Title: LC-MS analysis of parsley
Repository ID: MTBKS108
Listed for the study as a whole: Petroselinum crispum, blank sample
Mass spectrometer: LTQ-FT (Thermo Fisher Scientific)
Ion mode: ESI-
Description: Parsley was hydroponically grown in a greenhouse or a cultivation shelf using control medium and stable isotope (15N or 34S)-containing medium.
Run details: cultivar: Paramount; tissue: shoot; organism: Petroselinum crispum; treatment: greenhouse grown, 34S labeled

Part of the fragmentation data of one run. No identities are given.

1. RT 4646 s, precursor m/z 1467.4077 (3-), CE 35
1438.0653 [100]; 1442.7687 [35]; 1446.8578 [34]; 1295.5715 [18]; 1428.0592 [18]; 1965.4869 [16]; 1432.2122 [15]; 1436.8177 [10]; 1943.4163 [9]; 1310.0670 [9]; 1452.7133 [8]; 1362.5059 [4]; 1828.8229 [4]; 1446.2418 [4]; 1285.4011 [3]; 1440.7954 [3]

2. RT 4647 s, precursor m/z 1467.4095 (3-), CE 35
1438.2413 [100]; 1446.9954 [33]; 1442.8510 [25]; 1432.3077 [14]; 1295.5084 [14]; 1965.6599 [13]; 1943.8314 [12]; 1428.1700 [11]; 1452.7704 [8]; 1310.0872 [8]; 1436.9541 [7]; 1350.8031 [5]; 1829.0797 [4]; 1838.2756 [3]; 1422.1971 [3]

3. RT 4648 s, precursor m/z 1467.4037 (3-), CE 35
1438.0013 [100]; 1446.8669 [30]; 1442.6647 [26]; 1432.1671 [19]; 1295.4351 [18]; 1965.4055 [15]; 1943.5999 [12]; 1452.7098 [11]; 1428.1824 [9]; 1436.8624 [8]; 1309.9263 [7]; 1421.9619 [4]; 1828.7214 [4]; 1440.8744 [4]; 1289.6370 [3]

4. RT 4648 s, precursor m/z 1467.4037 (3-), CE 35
1438.4108 [100]; 1447.2738 [29]; 1443.0830 [25]; 1295.6235 [16]; 1966.1086 [13]; 1428.4142 [13]; 1432.3580 [12]; 1452.8735 [8]; 1943.6326 [8]; 1437.0093 [7]; 1446.5453 [5]; 1310.4244 [5]; 1350.9436 [5]; 1433.1265 [4]

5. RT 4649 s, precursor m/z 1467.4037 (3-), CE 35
1438.6664 [100]; 1447.4517 [35]; 1443.3445 [29]; 1432.6785 [17]; 1295.9851 [15]; 1428.5908 [11]; 1453.1346 [11]; 1438.0656 [10]; 1310.5813 [10]; 1966.5359 [9]; 1944.5856 [8]; 1943.7445 [7]; 1351.2662 [6]; 1965.6945 [5]; 1437.2424 [5]; 1829.4534 [4]; 1365.7754 [4]; 1446.7555 [3]

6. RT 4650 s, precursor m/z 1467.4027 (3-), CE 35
1438.2003 [100]; 1446.9268 [36]; 1442.8737 [27]; 1432.3677 [18]; 1295.4565 [17]; 1965.6429 [17]; 1428.3025 [15]; 1943.7635 [11]; 1452.8099 [10]; 1436.9742 [8]; 1310.4448 [6]; 1439.0092 [6]; 1829.0826 [4]; 1351.1797 [4]; 1309.7987 [4]; 1422.1779 [4]

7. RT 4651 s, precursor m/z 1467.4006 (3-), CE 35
1438.4064 [100]; 1447.1671 [29]; 1443.0807 [26]; 1432.5797 [17]; 1295.6672 [16]; 1428.5332 [11]; 1965.6062 [10]; 1452.9073 [10]; 1943.6141 [7]; 1437.0912 [6]; 1944.2653 [6]; 1310.4780 [6]; 1966.2659 [5]; 1441.0419 [3]

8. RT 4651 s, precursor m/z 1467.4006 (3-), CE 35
1438.0380 [100]; 1446.6631 [33]; 1442.6680 [32]; 1432.0422 [14]; 1295.2788 [12]; 1965.3636 [11]; 1428.0671 [11]; 1943.3981 [9]; 1452.6257 [8]; 1309.8925 [8]; 1436.8411 [8]; 1440.8882 [4]; 1362.2812 [3]; 1837.9938 [3]; 1350.4192 [3]; 1447.4199 [3]; 1365.1671 [3]

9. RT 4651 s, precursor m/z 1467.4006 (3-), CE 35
1438.6278 [100]; 1447.3837 [31]; 1443.2885 [22]; 1295.8636 [15]; 1453.0865 [14]; 1432.7351 [13]; 1428.6338 [8]; 1943.8666 [8]; 1966.5193 [7]; 1965.7762 [5]; 1437.2233 [5]; 1351.3268 [4]; 1310.0930 [4]; 1944.7253 [4]; 1829.5201 [4]; 1310.8334 [4]; 1441.4893 [4]; 1422.5764 [3]

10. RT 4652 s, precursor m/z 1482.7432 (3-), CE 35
1453.4927 [100]; 1432.9088 [28]; 1963.2618 [15]; 1438.2001 [14]; 1461.9382 [10]; 1965.2513 [10]; 1050.6195 [9]; 1448.1467 [9]; 1970.6000 [8]; 1053.2422 [8]; 1055.5342 [7]; 685.5668 [7]; 1184.1848 [6]; 1420.1270 [6]; 1988.4778 [4]

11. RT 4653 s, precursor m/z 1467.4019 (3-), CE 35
1438.6093 [100]; 1447.5160 [28]; 1443.3086 [25]; 1295.8669 [20]; 1432.7965 [16]; 1453.1852 [13]; 1428.8580 [10]; 1446.8236 [9]; 1310.4961 [8]; 1944.4207 [8]; 1966.3025 [7]; 1437.2845 [5]; 1439.5662 [4]; 1943.6956 [4]; 1966.9622 [4]; 1437.9565 [4]; 1829.8605 [4]; 1351.0925 [3]

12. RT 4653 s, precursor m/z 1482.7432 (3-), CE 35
1152.2759 [100]; 1451.0023 [97]; 1466.4227 [91]; 1282.9683 [67]; 1453.2114 [65]; 1462.6674 [56]; 1864.1439 [43]; 1454.0782 [42]; 1134.6167 [38]; 1151.1785 [33]; 1428.2306 [32]; 1446.5468 [30]; 691.5529 [28]; 714.2814 [20]; 1988.3665 [16]; 1305.1832 [12]

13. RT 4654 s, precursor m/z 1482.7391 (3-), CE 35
1458.7836 [100]; 1453.7758 [54]; 1463.3890 [53]; 1138.0916 [47]; 1151.6525 [43]; 1309.1565 [30]; 1429.0621 [30]; 1857.8293 [30]; 1296.1028 [27]; 1929.5387 [25]; 1379.7050 [25]; 1449.9579 [23]; 1456.3798 [19]; 1989.2487 [19]; 1505.4741 [11]

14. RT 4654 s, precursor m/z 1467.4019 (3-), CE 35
1438.9357 [100]; 1443.6205 [26]; 1447.4471 [17]; 1433.1761 [15]; 1448.1617 [13]; 1944.7277 [12]; 1453.4784 [12]; 1296.3645 [10]; 1429.2115 [10]; 1967.0784 [7]; 1310.7432 [6]; 1966.2009 [6]; 1437.7432 [6]; 1829.9276 [4]; 1295.7437 [4]; 1351.5757 [4]; 1441.6991 [3]; 1428.6075 [3]

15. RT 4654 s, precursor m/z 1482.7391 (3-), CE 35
1453.2454 [100]; 1421.6234 [42]; 1427.4308 [19]; 1441.7452 [19]; 1461.5953 [18]; 1237.6641 [15]; 1592.7346 [13]; 932.2623 [11]; 1400.2289 [10]; 1353.5410 [9]; 1325.1156 [7]; 1844.1946 [5]; 1465.2057 [5]; 1987.3800 [4]

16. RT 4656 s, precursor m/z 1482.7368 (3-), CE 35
1453.1318 [100]; 1453.8885 [81]; 1457.9457 [45]; 1462.3590 [33]; 1560.9534 [31]; 1683.1385 [17]; 1220.4983 [10]; 1152.1472 [7]

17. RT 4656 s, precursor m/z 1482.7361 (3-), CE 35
1453.7506 [100]; 1990.1967 [75]; 1462.6871 [69]; 1458.8135 [67]; 1965.0120 [53]; 1956.4879 [47]; 1137.6315 [43]; 1377.3868 [41]; 1458.1984 [40]; 1130.4131 [32]; 1446.5516 [31]; 1151.4663 [29]; 1050.5189 [24]; 1439.7325 [20]; 1967.0887 [19]; 1874.3514 [18]; 1441.5343 [18]; 1447.3749 [17]; 1369.1471 [16]; 1621.4957 [16]; 1986.8153 [16]; 1692.7209 [15]

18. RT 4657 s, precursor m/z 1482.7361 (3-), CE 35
1451.8195 [100]; 1161.9690 [91]; 1437.2587 [75]; 1988.5634 [63]; 1849.7137 [62]; 1910.9299 [51]; 1896.0951 [50]; 1255.0518 [45]; 1325.5698 [42]; 1453.5527 [35]; 1165.6154 [27]; 1987.3295 [24]; 1446.9996 [22]; 1848.2382 [14]; 1461.1299 [13]

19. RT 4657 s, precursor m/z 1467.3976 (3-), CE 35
1438.9309 [100]; 1443.6245 [23]; 1447.4906 [23]; 1433.2122 [15]; 1448.1301 [12]; 1453.5503 [12]; 1428.9924 [11]; 1296.3583 [11]; 1967.0050 [8]; 1966.2994 [7]; 1944.9075 [7]; 1310.8435 [7]; 1437.6132 [6]; 1295.7332 [6]; 1944.0497 [5]; 1830.0421 [4]; 1351.4531 [3]

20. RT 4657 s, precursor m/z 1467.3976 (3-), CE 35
1428.0286 [100]; 1437.9696 [99]; 1442.6083 [88]; 1295.4141 [74]; 1965.4845 [69]; 1446.6278 [54]; 1436.3854 [43]; 1330.8175 [42]; 1010.4078 [37]; 1327.7649 [31]; 1333.2996 [25]; 1352.2457 [22]; 1037.8494 [20]; 1431.9878 [18]; 1394.4021 [16]; 1055.2367 [11]; 1828.9469 [11]; 937.2778 [9]; 980.1053 [7]; 1452.9159 [7]; 1421.8898 [7]; 1037.2136 [6]

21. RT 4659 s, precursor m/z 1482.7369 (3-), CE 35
1453.7076 [100]; 1452.1671 [92]; 1923.5861 [88]; 1458.6014 [87]; 1264.4963 [84]; 1324.1379 [69]; 1152.7520 [66]; 1311.5808 [59]; 1443.2596 [46]; 1462.6084 [44]; 944.5824 [42]; 1783.9817 [40]; 1966.7089 [39]; 1129.1014 [37]; 1421.1434 [30]; 1852.1959 [27]; 1960.3289 [26]; 1454.8203 [24]; 1435.4960 [21]; 427.3248 [20]

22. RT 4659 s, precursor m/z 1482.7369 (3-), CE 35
1453.1500 [100]; 1457.3040 [69]; 1957.5906 [69]; 1436.8246 [54]; 1883.0790 [35]; 1986.7062 [34]; 1874.5131 [28]; 1965.9578 [28]; 1309.3059 [22]; 1100.2997 [20]; 1457.9381 [19]; 1141.8149 [18]; 1818.2780 [11]

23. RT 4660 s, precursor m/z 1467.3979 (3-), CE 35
1438.0460 [100]; 1446.9554 [17]; 1285.2429 [16]; 1442.5751 [16]; 1295.4147 [15]; 1943.3568 [14]; 1446.2773 [10]; 1441.2383 [10]; 1289.4116 [9]; 1310.7899 [7]; 1350.5667 [6]; 1415.9110 [6]; 1447.8069 [5]; 1402.7437 [5]; 1260.9761 [5]; 913.3971 [5]; 1037.2784 [4]; 1436.5667 [4]; 1309.9878 [4]; 1965.4171 [4]; 1473.4269 [4]; 1508.3351 [4]

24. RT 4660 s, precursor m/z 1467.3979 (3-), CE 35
1439.0502 [100]; 1447.8617 [38]; 1443.6460 [24]; 1433.1849 [16]; 1966.8396 [15]; 1429.0619 [12]; 1296.4967 [11]; 1945.0797 [9]; 1453.6379 [9]; 1437.6699 [6]; 1310.9584 [4]; 1351.5052 [4]; 1830.4608 [3]; 1423.1771 [3]

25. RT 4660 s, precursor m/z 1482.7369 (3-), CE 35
1331.7153 [100]; 1462.5769 [93]; 1129.6807 [80]; 1966.8951 [65]; 1372.5769 [62]; 1453.8595 [61]; 1453.2394 [49]; 1130.6520 [46]; 1456.8265 [46]; 1342.3789 [43]; 1601.5905 [39]; 1447.9708 [39]; 789.0227 [37]; 1311.3629 [35]; 1967.8186 [33]; 1447.0045 [24]; 1599.4093 [23]; 1309.4006 [21]; 1405.8142 [21]; 1065.6158 [21]; 1952.7449 [20]; 1627.1368 [20]

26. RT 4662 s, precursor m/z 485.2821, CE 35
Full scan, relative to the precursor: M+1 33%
469.3039 [100]; 470.3199 [57]; 280.1723 [51]; 421.3974 [45]; 429.2732 [40]; 428.3306 [22]; 422.3408 [10]; 471.4253 [9]; 255.2259 [7]; 427.4002 [6]; 455.3062 [6]; 413.3343 [5]; 430.3835 [5]; 281.1425 [5]; 386.1333 [4]; 467.3583 [4]

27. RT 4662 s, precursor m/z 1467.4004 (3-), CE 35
1437.9838 [100]; 1377.4772 [23]; 1943.1023 [22]; 1423.9240 [21]; 1431.9305 [19]; 1309.9824 [17]; 1421.9357 [13]; 1829.2288 [13]; 1430.9158 [11]; 1859.8063 [10]; 1305.4568 [10]; 1285.2874 [10]; 1828.5773 [9]; 1245.6636 [9]; 1965.5457 [8]; 1409.7465 [7]; 1400.6030 [7]; 1446.3401 [6]; 1442.4891 [6]; 1928.4973 [6]; 1449.2025 [6]; 1037.5773 [5]

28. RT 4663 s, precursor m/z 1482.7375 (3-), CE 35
1453.9127 [100]; 1462.9313 [90]; 1458.5228 [88]; 1967.2538 [79]; 1452.8458 [60]; 1072.3644 [59]; 1432.2583 [50]; 1959.4432 [47]; 1305.8727 [46]; 1365.8503 [39]; 1311.9889 [36]; 822.7286 [31]; 883.8992 [28]; 1576.6740 [28]; 1144.8278 [27]; 1454.5863 [27]; 1438.3075 [25]; 1459.9620 [25]; 1989.3241 [24]; 1891.6783 [23]; 1295.4286 [22]; 1135.1863 [22]

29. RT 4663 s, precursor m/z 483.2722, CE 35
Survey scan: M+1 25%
255.2635 [100]; 153.0633 [10]; 227.0603 [7]

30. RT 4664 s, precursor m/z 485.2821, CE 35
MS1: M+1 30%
469.3980 [100]; 470.3160 [51]; 280.1284 [41]; 421.3651 [41]; 429.3319 [32]; 428.3000 [21]; 256.2792 [11]; 422.4345 [9]; 471.3769 [9]; 255.3180 [8]; 430.4136 [7]; 413.3319 [6]; 427.3948 [6]; 455.3204 [6]; 281.2491 [6]; 386.3012 [4]; 467.4873 [3]

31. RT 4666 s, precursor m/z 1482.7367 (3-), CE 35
1462.9631 [100]; 1454.4208 [68]; 1458.7150 [42]; 1438.4625 [25]; 1989.7865 [19]; 1964.4324 [18]; 1330.6061 [11]; 1965.9498 [9]; 1849.3837 [9]; 1439.6675 [9]; 1384.4745 [8]; 1967.7899 [8]; 1076.8944 [8]; 1624.9006 [7]; 1465.7985 [7]; 1153.3969 [6]; 1411.1494 [6]; 1448.1443 [6]; 1848.7454 [6]; 1630.3396 [5]; 1312.1588 [5]

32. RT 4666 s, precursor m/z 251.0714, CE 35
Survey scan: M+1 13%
233.2908 [100]; 207.1634 [78]; 223.2467 [47]; 222.0584 [43]; 208.0479 [43]; 209.0840 [14]; 180.1119 [12]; 179.1387 [9]; 234.9185 [8]; 231.2363 [8]; 206.1248 [7]; 205.1579 [6]; 149.1007 [6]; 123.1394 [5]

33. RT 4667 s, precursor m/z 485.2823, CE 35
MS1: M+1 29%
469.3247 [100]; 470.3564 [56]; 280.1980 [47]; 421.4141 [45]; 429.2889 [34]; 428.3028 [24]; 256.2998 [9]; 422.3673 [8]; 430.2495 [7]; 471.3489 [7]; 455.2563 [6]; 413.2716 [6]; 427.2787 [6]; 386.3721 [5]; 255.3196 [5]; 281.2877 [4]; 467.3321 [3]

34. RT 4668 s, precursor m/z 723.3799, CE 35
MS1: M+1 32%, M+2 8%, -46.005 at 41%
677.2256 [100]; 397.1231 [9]; 679.3120 [4]; 415.1859 [4]; 279.2330 [3]

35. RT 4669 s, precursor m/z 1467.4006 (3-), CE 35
1439.4255 [100]; 1448.1071 [35]; 1444.0762 [29]; 1296.5774 [18]; 1429.3485 [15]; 1454.0035 [12]; 1433.7769 [11]; 1945.5258 [11]; 1966.9899 [9]; 1438.1072 [8]; 1311.4199 [6]; 1967.8663 [5]; 1351.9003 [3]; 1427.5018 [3]

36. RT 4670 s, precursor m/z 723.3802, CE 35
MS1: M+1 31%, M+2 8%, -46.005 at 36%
677.3071 [100]; 676.7042 [19]; 397.0232 [11]; 705.0369 [3]

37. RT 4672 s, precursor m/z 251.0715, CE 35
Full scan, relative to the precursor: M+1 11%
207.2476 [100]; 222.0515 [68]; 223.1372 [61]; 208.1849 [58]; 209.1567 [20]; 232.7399 [20]; 96.9587 [17]; 235.1087 [14]; 101.0981 [13]; 163.0699 [11]; 180.0255 [10]; 179.1698 [10]; 218.0637 [9]; 215.0413 [9]; 173.9157 [7]; 192.8907 [7]; 190.1344 [7]

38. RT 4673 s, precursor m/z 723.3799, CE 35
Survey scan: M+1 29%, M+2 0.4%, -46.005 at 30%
677.2554 [100]; 397.1962 [12]; 415.2410 [5]

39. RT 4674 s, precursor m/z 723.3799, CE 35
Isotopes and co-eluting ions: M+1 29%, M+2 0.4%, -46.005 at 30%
678.2232 [100]; 677.1791 [26]; 397.1854 [15]; 705.1636 [7]; 398.1225 [6]; 680.3388 [5]; 706.5064 [4]

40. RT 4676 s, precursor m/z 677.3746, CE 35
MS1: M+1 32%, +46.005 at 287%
397.1970 [100]; 415.2590 [34]; 305.0801 [6]; 235.1389 [5]; 253.1337 [4]

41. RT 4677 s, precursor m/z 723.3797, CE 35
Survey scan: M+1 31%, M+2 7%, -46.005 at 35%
678.2346 [100]; 677.5065 [29]; 397.0837 [6]; 706.0742 [6]; 398.2634 [5]; 680.3901 [4]; 703.6490 [4]; 492.3509 [3]; 454.1881 [3]; 529.4985 [3]

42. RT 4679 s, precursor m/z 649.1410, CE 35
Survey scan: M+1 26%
605.2162 [100]

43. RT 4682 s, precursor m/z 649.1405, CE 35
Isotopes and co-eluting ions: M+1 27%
605.1801 [100]

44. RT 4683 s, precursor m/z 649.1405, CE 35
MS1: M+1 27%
606.2090 [100]; 612.4061 [15]; 604.5059 [14]; 503.5889 [10]; 630.7495 [9]; 603.6353 [8]; 530.0773 [7]; 506.7764 [7]; 578.5577 [6]; 475.6721 [5]; 406.3680 [5]; 254.7211 [5]; 588.2307 [5]; 621.7220 [4]; 324.9974 [4]; 575.1480 [4]; 467.9764 [4]

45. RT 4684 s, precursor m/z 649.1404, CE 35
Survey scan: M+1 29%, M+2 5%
605.2141 [100]

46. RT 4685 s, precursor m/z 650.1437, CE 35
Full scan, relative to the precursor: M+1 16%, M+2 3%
606.3956 [100]; 605.7405 [14]; 632.0673 [12]; 617.0143 [11]; 589.1113 [8]; 608.3389 [7]; 564.1282 [6]; 392.2128 [6]; 554.8956 [6]; 310.2283 [5]; 604.4548 [5]; 491.2843 [5]; 404.4225 [4]; 483.4905 [4]; 431.1668 [4]; 338.2747 [4]; 494.5538 [4]; 632.9848 [3]; 570.3101 [3]

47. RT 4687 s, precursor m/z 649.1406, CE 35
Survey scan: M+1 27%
606.2595 [100]; 631.4086 [7]; 614.0084 [7]; 604.0812 [6]; 300.3119 [5]; 636.4630 [4]; 590.3810 [4]; 516.6657 [3]; 265.9566 [3]

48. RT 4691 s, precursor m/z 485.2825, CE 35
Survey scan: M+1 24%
470.3295 [100]; 471.2769 [42]; 422.4238 [41]; 280.1707 [38]; 469.3415 [29]; 429.3321 [29]; 430.4052 [26]; 281.1636 [21]; 428.4589 [20]; 421.4307 [12]; 423.3786 [6]; 414.2898 [5]; 472.2794 [4]; 456.3173 [4]

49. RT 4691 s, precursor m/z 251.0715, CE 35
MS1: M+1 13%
233.1443 [100]; 223.1071 [58]; 207.1768 [44]; 222.2609 [17]; 208.2494 [16]; 206.1842 [15]; 149.0706 [10]; 110.8729 [10]; 193.0800 [9]; 168.9266 [8]; 179.0725 [8]; 235.2081 [6]; 221.2069 [5]; 165.1713 [5]; 108.9695 [4]; 180.1071 [4]; 195.1193 [4]; 83.0371 [3]

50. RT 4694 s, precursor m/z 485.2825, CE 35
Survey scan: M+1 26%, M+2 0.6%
470.2766 [100]; 469.3643 [68]; 280.1153 [47]; 471.3291 [39]; 429.2615 [38]; 422.3649 [35]; 421.3711 [26]; 430.2586 [22]; 428.2607 [22]; 281.1822 [21]; 414.3177 [6]; 413.2551 [6]; 423.4675 [5]; 427.4663 [5]; 472.4153 [4]; 386.1019 [3]; 455.3304 [3]; 387.2826 [3]; 456.2562 [3]

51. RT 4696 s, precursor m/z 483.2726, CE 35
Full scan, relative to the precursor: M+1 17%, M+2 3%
255.2400 [100]; 152.8925 [12]; 227.1130 [7]

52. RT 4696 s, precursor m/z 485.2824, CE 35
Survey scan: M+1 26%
470.2912 [100]; 469.2789 [86]; 280.1575 [48]; 429.3241 [44]; 421.3029 [38]; 471.3370 [35]; 422.3598 [29]; 428.2801 [26]; 430.3210 [18]; 281.1622 [17]; 413.2453 [7]; 427.4735 [5]; 455.2640 [5]; 414.3491 [5]; 423.4167 [5]; 386.3054 [4]; 456.3309 [3]

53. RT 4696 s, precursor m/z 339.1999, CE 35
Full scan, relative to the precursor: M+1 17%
182.9670 [100]; 321.2430 [8]; 170.0289 [8]; 184.0250 [6]; 197.0721 [6]; 239.2045 [4]; 275.3383 [4]; 225.1594 [3]

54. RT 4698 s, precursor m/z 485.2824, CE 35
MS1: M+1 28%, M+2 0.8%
469.3382 [100]; 470.3285 [53]; 421.4370 [46]; 280.1723 [44]; 428.4263 [28]; 429.3305 [28]; 413.3035 [8]; 422.4973 [7]; 256.3036 [7]; 471.3351 [6]; 427.3068 [6]; 455.3592 [6]; 281.1500 [5]; 430.3313 [5]; 386.2498 [3]; 372.1334 [3]

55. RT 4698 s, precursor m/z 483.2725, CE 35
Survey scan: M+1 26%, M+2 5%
255.1851 [100]; 152.9580 [10]; 227.0768 [7]

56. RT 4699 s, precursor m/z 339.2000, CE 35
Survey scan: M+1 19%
182.9382 [100]; 321.3170 [9]; 170.0222 [7]; 197.0051 [7]; 184.0883 [6]; 275.1993 [5]; 295.3276 [4]; 239.1282 [3]

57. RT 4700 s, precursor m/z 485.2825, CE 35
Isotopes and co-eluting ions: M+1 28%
469.3459 [100]; 470.2909 [57]; 421.3848 [48]; 280.1357 [47]; 429.2884 [39]; 428.2443 [24]; 422.4022 [12]; 471.2630 [9]; 455.4129 [8]; 413.3118 [7]; 430.3310 [6]; 427.2608 [6]; 281.2779 [5]; 386.0668 [4]; 255.3161 [3]

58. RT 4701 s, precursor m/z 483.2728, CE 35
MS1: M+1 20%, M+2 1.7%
255.2283 [100]; 152.8960 [13]; 227.0551 [6]

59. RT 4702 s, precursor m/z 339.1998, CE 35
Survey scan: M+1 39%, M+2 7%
182.9973 [100]; 321.3293 [11]; 184.0690 [8]; 239.0815 [7]; 169.9766 [7]; 197.1117 [6]; 275.3128 [6]; 295.3177 [4]

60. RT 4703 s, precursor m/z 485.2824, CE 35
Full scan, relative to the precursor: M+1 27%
469.3399 [100]; 470.3166 [57]; 280.1649 [49]; 421.4193 [48]; 429.2834 [35]; 428.3581 [24]; 422.4178 [10]; 471.3833 [9]; 413.3421 [8]; 455.3569 [8]; 427.4618 [8]; 256.2695 [6]; 430.4230 [5]; 281.2850 [4]; 386.3421 [4]
